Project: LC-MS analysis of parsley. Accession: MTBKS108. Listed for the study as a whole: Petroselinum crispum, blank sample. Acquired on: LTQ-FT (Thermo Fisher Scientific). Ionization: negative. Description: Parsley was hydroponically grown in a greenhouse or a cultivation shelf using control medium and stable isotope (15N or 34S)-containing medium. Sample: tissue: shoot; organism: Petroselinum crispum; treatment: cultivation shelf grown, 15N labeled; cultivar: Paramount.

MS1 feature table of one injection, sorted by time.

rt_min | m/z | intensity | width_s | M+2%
47.99 | 345.481 | 3.2e4 | 24 | -
47.99 | 527.078 | 3.0e4 | 38 | -
47.99 | 520.967 | 2.9e4 | 50 | -
47.99 | 611.611 | 2.7e4 | 60 | -
47.99 | 564.278 | 2.6e4 | 50 | -
47.99 | 1299.396 | 2.1e4 | 26 | -
48.02 | 1033.283 | 1.1e5 | 21 | -
48.02 | 325.158 | 2.9e4 | 26 | -
48.02 | 368.512 | 2.9e4 | 17 | -
48.02 | 606.141 | 2.5e4 | 16 | -
48.06 | 960.974 | 3.3e4 | 86 | -
48.09 | 614.195 | 6.4e4 | 11 | -
48.09 | 966.129 | 5.0e4 | 60 | -
48.09 | 1302.211 | 2.7e4 | 21 | -
48.09 | 1300.738 | 2.6e4 | 38 | -
48.09 | 650.121 | 2.3e4 | 21 | -
48.13 | 690.962 | 6.5e4 | 29 | -
48.13 | 552.772 | 4.8e4 | 29 | -
48.13 | 974.179 | 4.5e4 | 43 | -
48.13 | 789.669 | 4.4e4 | 31 | -
48.13 | 1381.895 | 4.4e4 | 33 | -
48.13 | 560.764 | 3.8e4 | 96 | -
48.13 | 502.521 | 3.6e4 | 25 | -
48.13 | 613.251 | 3.0e4 | 12 | -
48.13 | 974.166 | 2.8e4 | 43 | -
48.13 | 517.598 | 2.4e4 | 71 | -
48.13 | 425.210 | 2.1e4 | 31 | -
48.17 | 649.159 | 7.1e4 | 42 | -
48.17 | 605.318 | 3.3e4 | 16 | -
48.17 | 1015.424 | 2.3e4 | 20 | -
48.21 | 783.162 | 8.2e4 | 29 | -
48.21 | 1141.365 | 5.9e4 | 16 | -
48.21 | 605.139 | 5.0e4 | 18 | -
48.21 | 690.930 | 3.5e4 | 16 | -
48.21 | 539.214 | 2.8e4 | 19 | -
48.21 | 450.225 | 2.3e4 | 56 | -
48.25 | 491.213 | 7.8e4 | 16 | -
48.25 | 614.188 | 6.5e4 | 41 | -
48.25 | 129.830 | 4.0e4 | 19 | -
48.25 | 345.486 | 3.4e4 | 37 | -
48.25 | 649.109 | 3.2e4 | 16 | -
48.25 | 368.516 | 2.9e4 | 37 | -
48.25 | 649.177 | 2.4e4 | 25 | -
48.25 | 1171.485 | 2.4e4 | 22 | -
48.29 | 999.300 | 9.9e4 | 14 | -
48.29 | 533.094 | 5.5e4 | 11 | -
48.29 | 1183.245 | 5.1e4 | 9 | -
48.29 | 1213.292 | 2.8e4 | 13 | -
48.29 | 649.165 | 2.7e4 | 49 | -
48.29 | 608.161 | 2.1e4 | 25 | -
48.33 | 719.183 | 8.7e4 | 18 | -
48.33 | 639.229 | 2.8e4 | 11 | -
48.33 | 609.147 | 2.8e4 | 29 | -
48.33 | 1118.366 | 2.7e4 | 16 | -
48.33 | 368.519 | 2.1e4 | 16 | -
48.37 | 1247.363 | 8.4e4 | 11 | -
48.37 | 417.177 | 3.6e4 | 18 | -
48.37 | 948.252 | 2.7e4 | 13 | -
48.40 | 1095.322 | 9.6e4 | 13 | -
48.40 | 552.781 | 3.0e4 | 29 | -
48.43 | 1111.260 | 5.7e4 | 17 | -
48.43 | 631.225 | 3.9e4 | 8 | -
48.43 | 1059.359 | 2.8e4 | 8 | -
48.43 | 641.201 | 2.6e4 | 15 | -
48.47 | 813.173 | 6.7e4 | 19 | -
48.47 | 679.170 | 4.5e4 | 27 | -
48.47 | 455.214 | 3.0e4 | 13 | -
48.47 | 921.269 | 2.2e4 | 11 | -
48.51 | 1359.816 | 1.0e5 | 13 | -
48.51 | 682.160 | 7.9e4 | 13 | -
48.51 | 457.208 | 6.4e4 | 17 | -
48.51 | 551.199 | 5.7e4 | 17 | -
48.51 | 921.304 | 2.6e4 | 13 | -
48.51 | 1185.355 | 2.2e4 | 9 | -
48.54 | 911.394 | 4.2e4 | 11 | -
48.54 | 411.203 | 4.1e4 | 15 | -
48.54 | 1147.377 | 3.7e4 | 13 | -
48.54 | 1360.219 | 3.0e4 | 11 | -
48.54 | 827.298 | 2.9e4 | 10 | -
48.58 | 1095.359 | 3.4e4 | 10 | -
48.58 | 455.192 | 3.2e4 | 15 | -
48.61 | 545.188 | 9.8e4 | 13 | -
48.61 | 1243.302 | 4.8e4 | 27 | -
48.61 | 625.308 | 3.5e4 | 19 | -
48.61 | 755.407 | 2.6e4 | 19 | -
48.61 | 845.310 | 2.3e4 | 30 | -
48.64 | 927.315 | 9.3e4 | 13 | -
48.64 | 1125.368 | 8.8e4 | 15 | -
48.64 | 614.165 | 3.8e4 | 21 | -
48.64 | 1179.343 | 3.7e4 | 15 | -
48.64 | 679.117 | 2.9e4 | 30 | -
48.64 | 445.208 | 2.5e4 | 15 | -
48.64 | 633.183 | 2.2e4 | 21 | -
48.68 | 679.128 | 6.3e4 | 19 | -
48.68 | 1243.268 | 3.2e4 | 13 | -
48.68 | 843.294 | 3.0e4 | 26 | -
48.68 | 878.714 | 2.2e4 | 13 | -
48.72 | 637.177 | 6.9e4 | 11 | -
48.72 | 448.265 | 2.1e4 | 38 | -
48.72 | 991.237 | 2.1e4 | 14 | -
48.75 | 561.146 | 5.9e4 | 22 | -
48.75 | 614.175 | 5.3e4 | 18 | -
48.75 | 552.758 | 5.1e4 | 14 | -
48.75 | 690.944 | 5.0e4 | 28 | -
48.75 | 787.267 | 4.2e4 | 20 | -
48.75 | 473.130 | 4.2e4 | 22 | -
48.75 | 893.217 | 4.1e4 | 16 | -
48.75 | 565.156 | 2.4e4 | 13 | -
48.79 | 856.236 | 7.4e4 | 14 | -
48.79 | 871.323 | 3.9e4 | 12 | -
48.79 | 789.649 | 3.5e4 | 22 | -
48.79 | 1283.391 | 3.5e4 | 12 | -
48.79 | 1124.355 | 2.1e4 | 32 | -
48.82 | 875.356 | 1.0e5 | 12 | -
48.82 | 614.207 | 5.7e4 | 28 | -
48.82 | 493.229 | 4.9e4 | 16 | -
48.82 | 1108.242 | 4.4e4 | 16 | -
48.82 | 635.147 | 2.4e4 | 14 | -
48.86 | 679.128 | 6.7e4 | 12 | -
48.86 | 1127.378 | 4.6e4 | 14 | -
48.86 | 179.071 | 3.5e4 | 24 | -
48.86 | 1108.332 | 3.0e4 | 30 | -
48.86 | 135.833 | 2.5e4 | 39 | -
48.89 | 1359.241 | 7.4e4 | 37 | 32
48.89 | 614.190 | 5.2e4 | 21 | -
48.89 | 552.776 | 4.1e4 | 7 | -
48.89 | 1360.223 | 4.0e4 | 15 | -
48.89 | 949.466 | 3.5e4 | 15 | -
48.89 | 502.522 | 2.3e4 | 22 | -
48.92 | 552.787 | 4.1e4 | 20 | -
48.92 | 567.338 | 3.8e4 | 17 | -
48.92 | 1381.916 | 3.3e4 | 15 | -
48.92 | 789.689 | 3.2e4 | 26 | -
48.92 | 1201.494 | 3.0e4 | 17 | -
48.95 | 679.171 | 4.8e4 | 25 | -
48.95 | 1020.737 | 4.7e4 | 22 | -
48.95 | 919.346 | 3.9e4 | 11 | -
48.95 | 1105.549 | 3.4e4 | 17 | -
48.98 | 1004.728 | 5.5e4 | 19 | -
48.98 | 1171.375 | 3.3e4 | 13 | -
48.98 | 1105.519 | 2.8e4 | 13 | -
48.98 | 767.371 | 2.4e4 | 19 | -
48.98 | 345.489 | 2.1e4 | 21 | -
49.01 | 1108.408 | 1.1e5 | 17 | -
49.01 | 690.963 | 5.0e4 | 19 | -
49.01 | 681.247 | 4.9e4 | 14 | -
49.01 | 1360.434 | 4.4e4 | 13 | -
49.01 | 729.097 | 4.2e4 | 21 | -
49.01 | 789.668 | 3.4e4 | 21 | -
49.01 | 713.396 | 2.7e4 | 11 | -
49.01 | 947.450 | 2.3e4 | 12 | -
49.04 | 815.293 | 3.9e4 | 14 | -
49.04 | 1362.555 | 2.9e4 | 8 | -
49.04 | 697.265 | 2.5e4 | 14 | -
49.04 | 1321.359 | 2.2e4 | 15 | -
49.04 | 1069.335 | 2.2e4 | 19 | -
49.08 | 565.323 | 4.5e4 | 14 | -
49.08 | 1331.423 | 3.7e4 | 14 | -
49.08 | 552.767 | 3.3e4 | 24 | -
49.08 | 575.141 | 2.5e4 | 14 | -
49.08 | 1199.480 | 2.2e4 | 14 | -
49.08 | 1097.336 | 2.1e4 | 14 | -
49.11 | 593.151 | 4.2e4 | 22 | -
49.14 | 597.211 | 9.9e4 | 18 | -
49.14 | 837.340 | 4.0e4 | 14 | -
49.14 | 614.171 | 3.6e4 | 7 | -
49.14 | 690.939 | 3.3e4 | 11 | -
49.14 | 1127.489 | 3.1e4 | 13 | -
49.14 | 1381.847 | 2.7e4 | 19 | -
49.14 | 1105.488 | 2.3e4 | 17 | -
49.14 | 1277.372 | 2.2e4 | 8 | -
49.17 | 873.340 | 8.6e4 | 12 | -
49.17 | 1125.369 | 8.2e4 | 14 | -
49.17 | 1417.422 | 5.6e4 | 9 | -
49.17 | 1089.369 | 4.9e4 | 13 | -
49.17 | 1193.426 | 3.7e4 | 11 | -
49.17 | 409.208 | 3.2e4 | 14 | -
49.20 | 455.213 | 9.5e4 | 12 | -
49.20 | 445.208 | 6.8e4 | 14 | -
49.20 | 765.354 | 4.0e4 | 16 | -
49.20 | 939.278 | 3.9e4 | 12 | -
49.20 | 1331.310 | 3.6e4 | 14 | -
49.23 | 1191.307 | 7.3e4 | 12 | 24
49.23 | 1163.276 | 7.1e4 | 14 | 20
49.23 | 1095.359 | 3.6e4 | 10 | -
49.23 | 511.240 | 3.6e4 | 16 | -
49.23 | 881.236 | 2.2e4 | 10 | -
49.23 | 552.749 | 2.1e4 | 12 | -
49.25 | 753.391 | 8.2e4 | 15 | -
49.25 | 885.340 | 4.1e4 | 18 | -
49.25 | 1133.266 | 3.4e4 | 15 | 32
49.25 | 1032.224 | 3.4e4 | 14 | -
49.25 | 614.154 | 3.2e4 | 12 | -
49.25 | 690.919 | 3.0e4 | 12 | -
49.25 | 1359.418 | 2.1e4 | 10 | -
49.28 | 637.177 | 3.0e4 | 10 | -
49.31 | 453.104 | 7.2e4 | 17 | -
49.31 | 931.253 | 3.6e4 | 13 | -
49.31 | 1101.369 | 2.8e4 | 10 | -
49.34 | 1075.223 | 5.8e4 | 14 | -
49.34 | 1385.295 | 4.9e4 | 20 | 35
49.34 | 1247.299 | 4.1e4 | 11 | -
49.34 | 1299.293 | 4.0e4 | 38 | 34
49.34 | 735.158 | 3.0e4 | 17 | -
49.34 | 1471.291 | 2.9e4 | 15 | -
49.34 | 614.175 | 2.9e4 | 17 | -
49.34 | 678.258 | 2.3e4 | 18 | -
49.34 | 1017.217 | 2.3e4 | 18 | -
49.37 | 1193.360 | 6.6e4 | 13 | 20
49.37 | 421.208 | 5.1e4 | 15 | -
49.37 | 1060.218 | 4.9e4 | 15 | -
49.37 | 1137.370 | 4.6e4 | 18 | 28
49.37 | 692.141 | 4.3e4 | 18 | -
49.37 | 695.250 | 3.7e4 | 16 | -
49.37 | 879.424 | 3.3e4 | 11 | -
49.37 | 587.141 | 3.0e4 | 20 | -
49.37 | 736.124 | 2.9e4 | 17 | -
49.37 | 1189.256 | 2.9e4 | 15 | -
49.37 | 690.942 | 2.5e4 | 20 | -
49.37 | 735.643 | 2.1e4 | 13 | -
49.40 | 413.218 | 1.0e5 | 17 | -
49.40 | 459.224 | 9.1e4 | 17 | -
49.40 | 1103.218 | 6.8e4 | 11 | -
49.40 | 915.424 | 4.2e4 | 11 | -
49.40 | 969.363 | 2.6e4 | 13 | -
49.40 | 457.208 | 2.3e4 | 18 | -
49.43 | 651.156 | 9.0e4 | 53 | -
49.43 | 635.256 | 5.7e4 | 17 | -
49.43 | 1107.358 | 5.4e4 | 17 | 20
49.43 | 695.349 | 2.6e4 | 29 | -
49.43 | 903.258 | 2.3e4 | 10 | -
49.46 | 905.440 | 4.7e4 | 15 | -
49.46 | 625.271 | 3.3e4 | 13 | -
49.46 | 613.272 | 2.4e4 | 12 | -
49.50 | 483.209 | 5.5e4 | 17 | -
49.50 | 993.289 | 4.5e4 | 14 | -
49.50 | 699.167 | 2.7e4 | 12 | -
49.53 | 607.203 | 5.5e4 | 16 | -
49.56 | 841.409 | 2.7e4 | 18 | -
49.56 | 689.172 | 2.3e4 | 22 | -
49.59 | 933.268 | 4.4e4 | 14 | -
49.59 | 789.283 | 4.2e4 | 16 | 43
49.59 | 639.230 | 2.2e4 | 16 | -
49.62 | 607.334 | 9.8e4 | 20 | -
49.62 | 606.155 | 6.9e4 | 57 | -
49.62 | 563.141 | 4.6e4 | 51 | -
49.62 | 1127.384 | 3.8e4 | 24 | -
49.62 | 777.225 | 3.0e4 | 18 | -
49.62 | 1117.363 | 2.7e4 | 18 | -
49.62 | 510.219 | 2.2e4 | 16 | -
49.66 | 915.445 | 9.6e4 | 12 | 13
49.66 | 489.198 | 6.9e4 | 20 | -
49.66 | 689.302 | 3.5e4 | 12 | -
49.66 | 903.352 | 2.3e4 | 12 | -
49.66 | 581.245 | 2.0e4 | 18 | -
49.69 | 712.311 | 2.8e4 | 25 | -
49.73 | 1183.375 | 3.6e4 | 24 | -
49.76 | 609.146 | 5.2e4 | 49 | -
49.80 | 711.308 | 7.0e4 | 24 | -
49.80 | 519.318 | 2.7e4 | 12 | -
49.83 | 565.323 | 8.9e4 | 16 | -
49.83 | 633.182 | 2.9e4 | 22 | -
49.83 | 605.318 | 2.7e4 | 22 | -
49.86 | 703.282 | 7.5e4 | 14 | -
49.86 | 492.217 | 2.8e4 | 18 | -
49.86 | 751.375 | 2.7e4 | 21 | -
49.89 | 681.370 | 1.2e5 | 37 | -
49.89 | 337.093 | 2.3e4 | 25 | -
49.89 | 827.429 | 2.3e4 | 24 | -
49.89 | 519.115 | 2.1e4 | 11 | -
49.92 | 653.172 | 8.9e4 | 13 | -
49.92 | 419.192 | 4.5e4 | 17 | -
49.92 | 637.214 | 4.4e4 | 17 | -
49.92 | 607.167 | 2.9e4 | 12 | -
49.92 | 614.186 | 2.2e4 | 27 | -
49.92 | 690.954 | 2.1e4 | 18 | -
49.95 | 481.172 | 8.6e4 | 17 | -
49.95 | 1131.357 | 2.3e4 | 10 | -
49.95 | 1009.322 | 2.1e4 | 11 | -
49.99 | 935.284 | 1.0e5 | 13 | 11
49.99 | 753.392 | 1.0e5 | 25 | -
49.99 | 575.141 | 7.8e4 | 27 | -
49.99 | 1125.275 | 7.6e4 | 12 | 21
49.99 | 899.191 | 5.2e4 | 17 | -
49.99 | 421.208 | 4.2e4 | 13 | -
49.99 | 999.280 | 4.1e4 | 15 | -
49.99 | 515.149 | 3.0e4 | 31 | -
49.99 | 552.776 | 2.1e4 | 10 | -
50.02 | 626.120 | 3.6e4 | 19 | -
50.02 | 541.193 | 3.0e4 | 19 | -
50.05 | 1197.260 | 8.3e4 | 23 | -
50.05 | 1093.248 | 3.9e4 | 18 | -
50.05 | 459.224 | 2.5e4 | 17 | -
50.05 | 1271.500 | 2.1e4 | 14 | -
50.09 | 975.317 | 1.0e5 | 14 | 14
50.09 | 651.120 | 7.6e4 | 22 | -
50.09 | 1294.262 | 4.6e4 | 12 | -
50.09 | 842.174 | 4.0e4 | 20 | -
50.09 | 690.927 | 2.6e4 | 18 | -
50.09 | 614.158 | 2.4e4 | 14 | -
50.11 | 1036.169 | 3.9e4 | 12 | -
50.11 | 1144.229 | 3.8e4 | 10 | -
50.11 | 793.257 | 2.8e4 | 18 | -
50.11 | 740.191 | 2.5e4 | 18 | -
50.11 | 885.174 | 2.5e4 | 18 | -
50.14 | 1283.261 | 8.9e4 | 16 | 29
50.14 | 481.229 | 6.9e4 | 16 | -
50.14 | 963.317 | 4.1e4 | 20 | -
50.14 | 1081.247 | 3.3e4 | 24 | -
50.14 | 1199.267 | 2.2e4 | 23 | -
50.14 | 311.056 | 2.1e4 | 18 | -
50.14 | 699.178 | 2.1e4 | 18 | -
50.18 | 1199.479 | 2.1e4 | 22 | -
50.22 | 739.188 | 7.6e4 | 18 | -
50.22 | 975.244 | 5.9e4 | 16 | 19
50.22 | 1223.521 | 3.8e4 | 14 | -
50.22 | 1033.284 | 3.4e4 | 12 | -
50.22 | 999.338 | 2.5e4 | 18 | -
50.22 | 576.144 | 2.4e4 | 25 | -
50.25 | 1165.479 | 6.8e4 | 14 | 24
50.25 | 973.228 | 2.9e4 | 18 | -
50.25 | 573.125 | 2.7e4 | 27 | -
50.28 | 515.177 | 6.0e4 | 14 | -
50.28 | 1107.436 | 4.7e4 | 10 | -
50.28 | 447.224 | 3.8e4 | 16 | -
50.28 | 1001.447 | 3.3e4 | 10 | -
50.28 | 614.174 | 2.6e4 | 47 | -
50.28 | 459.151 | 2.5e4 | 14 | -
50.28 | 977.295 | 2.4e4 | 16 | -
50.32 | 631.282 | 5.2e4 | 10 | -
50.32 | 957.232 | 4.3e4 | 14 | -
50.32 | 1203.364 | 2.5e4 | 16 | -
50.35 | 573.256 | 2.9e4 | 19 | -
50.39 | 705.203 | 8.5e4 | 13 | -
50.39 | 459.187 | 3.0e4 | 17 | -
50.42 | 489.198 | 6.7e4 | 19 | -
50.42 | 761.229 | 5.4e4 | 15 | -
50.45 | 607.334 | 6.8e4 | 27 | -
50.48 | 539.234 | 3.9e4 | 13 | -
50.51 | 1143.380 | 4.5e4 | 13 | 24
50.51 | 679.354 | 4.3e4 | 19 | -
50.51 | 739.209 | 2.4e4 | 11 | -
50.51 | 937.429 | 2.1e4 | 11 | -
50.53 | 917.461 | 7.7e4 | 11 | 12
50.53 | 627.250 | 2.1e4 | 13 | -
50.57 | 941.330 | 7.1e4 | 15 | 11
50.57 | 1129.495 | 3.2e4 | 12 | -
50.57 | 913.430 | 2.9e4 | 23 | -
50.57 | 614.212 | 2.1e4 | 12 | -
50.60 | 1041.347 | 8.4e4 | 12 | 15
50.60 | 569.188 | 4.3e4 | 14 | -
50.60 | 1153.365 | 2.7e4 | 12 | 23
50.67 | 691.187 | 4.6e4 | 18 | -
50.67 | 1183.374 | 4.4e4 | 12 | -
50.67 | 511.146 | 3.8e4 | 24 | -
50.67 | 1253.287 | 2.3e4 | 12 | -
50.70 | 605.318 | 5.1e4 | 20 | -
50.74 | 1283.296 | 3.1e4 | 12 | 29
50.74 | 681.130 | 2.7e4 | 15 | -
50.74 | 549.125 | 2.6e4 | 16 | -
50.77 | 651.260 | 4.9e4 | 13 | -
50.77 | 467.156 | 3.0e4 | 15 | -
50.80 | 639.229 | 7.7e4 | 19 | -
50.80 | 761.230 | 6.2e4 | 17 | 9
50.80 | 577.214 | 5.7e4 | 22 | -
50.80 | 553.250 | 5.0e4 | 14 | -
50.80 | 751.376 | 3.3e4 | 20 | -
50.80 | 421.208 | 3.3e4 | 7 | -
50.80 | 1197.364 | 2.6e4 | 24 | 42
50.86 | 839.392 | 9.1e4 | 34 | -
50.86 | 695.249 | 4.3e4 | 16 | -
50.86 | 817.196 | 3.1e4 | 18 | 30
50.90 | 681.370 | 4.5e4 | 16 | -
50.90 | 767.271 | 2.6e4 | 20 | -
50.90 | 1099.456 | 2.5e4 | 12 | -
50.90 | 1329.406 | 2.4e4 | 14 | -
50.90 | 1161.494 | 2.3e4 | 16 | -
50.93 | 551.344 | 4.6e4 | 14 | -
50.93 | 1359.523 | 3.8e4 | 12 | -
50.93 | 967.311 | 2.8e4 | 20 | -
50.96 | 547.203 | 9.8e4 | 15 | -
50.96 | 1271.459 | 3.5e4 | 12 | -
50.96 | 1029.348 | 3.0e4 | 25 | -
51.00 | 1139.313 | 1.1e5 | 13 | 20
51.00 | 699.251 | 2.9e4 | 15 | -
51.03 | 593.209 | 7.0e4 | 15 | -
51.03 | 1111.259 | 2.4e4 | 19 | 21
51.03 | 1227.271 | 2.3e4 | 37 | 34
51.07 | 1197.260 | 1.0e5 | 39 | 24
51.07 | 593.151 | 5.1e4 | 15 | -
51.07 | 1095.263 | 3.5e4 | 17 | -
51.07 | 547.146 | 2.4e4 | 15 | -
51.07 | 647.292 | 2.2e4 | 17 | -
51.07 | 1095.185 | 2.0e4 | 13 | -
51.11 | 695.256 | 5.3e4 | 13 | -
51.11 | 1021.263 | 3.3e4 | 19 | 23
51.11 | 897.267 | 2.1e4 | 13 | -
51.15 | 777.188 | 1.0e5 | 19 | 11
51.15 | 971.342 | 5.1e4 | 25 | -
51.15 | 989.258 | 5.0e4 | 15 | -
